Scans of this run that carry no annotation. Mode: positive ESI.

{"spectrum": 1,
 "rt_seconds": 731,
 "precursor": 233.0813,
 "MZ": [105.033, 135.044, 154.935, 178.999, 192.992, 197.017, 201.923, 209.065, 215.020, 233.079],
 "h": [15, 3, 4, 5, 4, 5, 4, 10, 4, 100]}

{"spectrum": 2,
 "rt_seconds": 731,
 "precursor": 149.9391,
 "MZ": [77.039, 80.991, 105.033, 106.036, 114.967, 131.954, 140.949, 149.936],
 "h": [15, 7, 100, 11, 6, 7, 8, 7]}

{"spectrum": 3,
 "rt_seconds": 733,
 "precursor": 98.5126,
 "MZ": [87.003, 90.950, 96.009, 97.009],
 "h": [67, 11, 100, 29]}

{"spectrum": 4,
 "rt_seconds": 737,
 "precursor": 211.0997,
 "MZ": [105.033, 106.036, 148.947, 149.060, 150.064, 168.012, 178.916, 184.968, 190.934, 211.099],
 "h": [41, 4, 2, 100, 6, 3, 2, 3, 3, 11]}

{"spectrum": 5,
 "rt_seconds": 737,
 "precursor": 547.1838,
 "MZ": [100.947, 233.080, 337.105, 338.111, 432.785, 504.520, 504.940, 519.727, 524.020, 526.994],
 "h": [4, 12, 100, 23, 4, 4, 4, 4, 4, 6]}

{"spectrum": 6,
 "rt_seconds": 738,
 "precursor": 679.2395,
 "MZ": [172.962, 230.070, 233.089, 337.105, 338.109, 365.135, 366.142, 367.142, 467.021, 583.926],
 "h": [4, 5, 5, 74, 13, 100, 23, 4, 5, 4]}

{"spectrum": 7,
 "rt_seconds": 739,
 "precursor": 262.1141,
 "MZ": [144.110, 168.990, 179.025, 194.970, 197.971, 202.871, 205.087, 216.032, 229.004, 262.117],
 "h": [36, 47, 65, 36, 43, 36, 57, 47, 38, 100]}

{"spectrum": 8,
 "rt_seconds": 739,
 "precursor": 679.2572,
 "MZ": [85.050, 283.016, 283.047, 327.826, 337.106, 338.108, 365.135, 366.142, 451.803, 485.038],
 "h": [4, 4, 4, 4, 61, 24, 100, 17, 5, 4]}

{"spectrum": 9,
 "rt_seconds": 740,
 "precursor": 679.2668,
 "MZ": [271.006, 337.104, 338.108, 365.135, 366.134, 367.136, 425.739, 466.870, 555.241, 615.463],
 "h": [4, 41, 20, 100, 21, 5, 3, 3, 3, 3]}

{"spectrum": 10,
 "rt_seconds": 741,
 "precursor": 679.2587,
 "MZ": [149.063, 337.069, 337.103, 338.105, 358.979, 365.138, 365.809, 366.139, 525.728, 587.647],
 "h": [4, 4, 36, 7, 5, 100, 5, 11, 4, 3]}

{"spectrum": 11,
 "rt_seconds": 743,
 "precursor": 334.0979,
 "MZ": [105.034, 132.068, 149.037, 149.059, 150.061, 175.038, 233.082, 250.884, 330.848, 334.094],
 "h": [5, 2, 8, 100, 17, 3, 4, 3, 2, 4]}

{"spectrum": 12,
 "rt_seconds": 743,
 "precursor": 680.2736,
 "MZ": [337.054, 337.106, 338.110, 339.116, 365.137, 366.137, 471.717, 493.118, 608.509, 632.545],
 "h": [6, 47, 9, 4, 100, 22, 3, 3, 3, 3]}

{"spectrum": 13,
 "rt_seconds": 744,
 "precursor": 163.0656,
 "MZ": [95.009, 105.033, 121.959, 139.977, 140.008],
 "h": [7, 100, 6, 12, 6]}

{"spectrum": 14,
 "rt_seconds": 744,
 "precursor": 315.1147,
 "MZ": [105.033, 149.060, 150.063],
 "h": [12, 100, 11]}

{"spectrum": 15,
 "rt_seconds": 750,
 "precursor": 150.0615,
 "MZ": [80.994, 91.055, 99.005, 105.032, 132.001, 150.064],
 "h": [7, 7, 7, 100, 9, 41]}

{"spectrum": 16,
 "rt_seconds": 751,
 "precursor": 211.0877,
 "MZ": [105.034, 106.037, 135.118, 149.059, 150.063, 151.157, 154.941, 168.987, 193.932, 209.071],
 "h": [17, 3, 3, 100, 11, 3, 3, 3, 3, 4]}

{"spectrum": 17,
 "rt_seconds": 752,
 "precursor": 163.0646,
 "MZ": [84.961, 99.042, 105.034, 105.932, 116.974, 122.059, 131.006, 131.973, 136.931, 139.984],
 "h": [7, 5, 100, 6, 7, 7, 10, 5, 8, 8]}

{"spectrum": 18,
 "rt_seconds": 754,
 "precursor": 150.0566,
 "MZ": [77.037, 90.902, 100.048, 105.034, 113.968, 126.055, 126.996, 127.032, 132.002, 139.049],
 "h": [10, 6, 8, 100, 8, 7, 6, 7, 6, 10]}

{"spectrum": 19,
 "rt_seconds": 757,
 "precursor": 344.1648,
 "MZ": [95.049, 105.032, 149.057, 163.076, 164.076, 165.083, 283.028, 296.873, 302.981, 340.800],
 "h": [3, 19, 4, 100, 14, 2, 3, 2, 2, 3]}

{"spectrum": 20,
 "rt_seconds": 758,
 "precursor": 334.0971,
 "MZ": [105.034, 149.026, 149.060, 150.061, 303.310, 308.968, 320.854, 334.096],
 "h": [15, 4, 100, 13, 2, 2, 2, 10]}

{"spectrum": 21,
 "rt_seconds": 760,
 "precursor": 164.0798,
 "MZ": [105.033, 106.040, 119.087, 123.083, 145.003, 147.081, 156.093],
 "h": [100, 21, 19, 26, 25, 12, 20]}

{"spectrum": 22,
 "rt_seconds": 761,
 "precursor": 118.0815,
 "MZ": [92.943, 111.967],
 "h": [53, 100]}

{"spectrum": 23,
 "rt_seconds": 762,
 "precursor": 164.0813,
 "MZ": [105.006, 105.034, 109.066, 116.965, 117.932, 141.032, 164.081],
 "h": [5, 100, 7, 5, 6, 6, 26]}

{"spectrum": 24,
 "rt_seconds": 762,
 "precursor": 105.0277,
 "MZ": [77.039, 78.039, 95.047],
 "h": [100, 26, 57]}

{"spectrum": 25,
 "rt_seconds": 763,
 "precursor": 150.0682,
 "MZ": [95.048, 105.032, 106.038, 122.020, 123.071, 126.993, 132.006],
 "h": [13, 100, 8, 6, 5, 5, 6]}

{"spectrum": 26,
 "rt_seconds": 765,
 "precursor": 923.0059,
 "MZ": [247.930, 248.919, 321.928, 433.945, 453.950, 565.956, 677.971, 789.996, 790.996, 923.015],
 "h": [17, 9, 8, 12, 9, 28, 38, 55, 12, 100]}

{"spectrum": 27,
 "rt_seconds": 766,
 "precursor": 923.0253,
 "MZ": [247.932, 250.912, 321.930, 453.946, 545.952, 565.962, 677.972, 789.988, 790.984, 923.014],
 "h": [12, 13, 11, 14, 11, 24, 34, 56, 9, 100]}

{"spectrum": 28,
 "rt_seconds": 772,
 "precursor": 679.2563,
 "MZ": [330.880, 337.104, 338.113, 365.054, 365.137, 366.069, 366.139, 367.154, 632.668, 643.762],
 "h": [5, 38, 8, 6, 100, 5, 24, 4, 4, 4]}

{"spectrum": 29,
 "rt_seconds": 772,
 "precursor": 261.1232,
 "MZ": [105.034, 177.114, 180.910, 215.023, 237.927, 238.912, 240.955, 245.153, 245.925, 249.956],
 "h": [56, 47, 100, 40, 47, 56, 51, 47, 53, 72]}

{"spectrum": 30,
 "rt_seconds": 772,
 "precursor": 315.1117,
 "MZ": [105.034, 149.060, 150.062],
 "h": [12, 100, 10]}

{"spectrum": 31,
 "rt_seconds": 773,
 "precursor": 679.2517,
 "MZ": [337.104, 338.090, 338.116, 365.138, 366.142, 367.146, 405.024, 408.840, 430.715, 479.258],
 "h": [44, 4, 5, 100, 26, 5, 2, 2, 3, 2]}

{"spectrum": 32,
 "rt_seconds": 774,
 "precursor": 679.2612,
 "MZ": [329.788, 337.103, 338.109, 363.846, 365.074, 365.135, 366.138, 367.155, 421.999, 490.470],
 "h": [3, 48, 15, 3, 3, 100, 25, 5, 3, 4]}

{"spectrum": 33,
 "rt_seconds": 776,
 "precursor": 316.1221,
 "MZ": [105.034, 149.060, 150.063],
 "h": [11, 100, 16]}

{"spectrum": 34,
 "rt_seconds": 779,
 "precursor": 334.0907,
 "MZ": [105.033, 149.059, 150.062, 197.015, 244.082, 313.897, 319.233],
 "h": [8, 100, 21, 2, 2, 2, 2]}

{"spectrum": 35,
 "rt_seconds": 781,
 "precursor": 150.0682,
 "MZ": [96.054, 105.033, 106.036, 120.977, 128.020, 141.940, 150.064],
 "h": [5, 100, 16, 8, 6, 7, 80]}

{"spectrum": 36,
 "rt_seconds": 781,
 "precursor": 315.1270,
 "MZ": [105.033, 149.060, 150.063],
 "h": [13, 100, 13]}

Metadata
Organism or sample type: Homo sapiens
Acquired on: maXis
Study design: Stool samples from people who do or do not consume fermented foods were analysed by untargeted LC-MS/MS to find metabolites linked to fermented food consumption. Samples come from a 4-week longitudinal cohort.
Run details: material: feces
Project: Danone fermentation study
Accession: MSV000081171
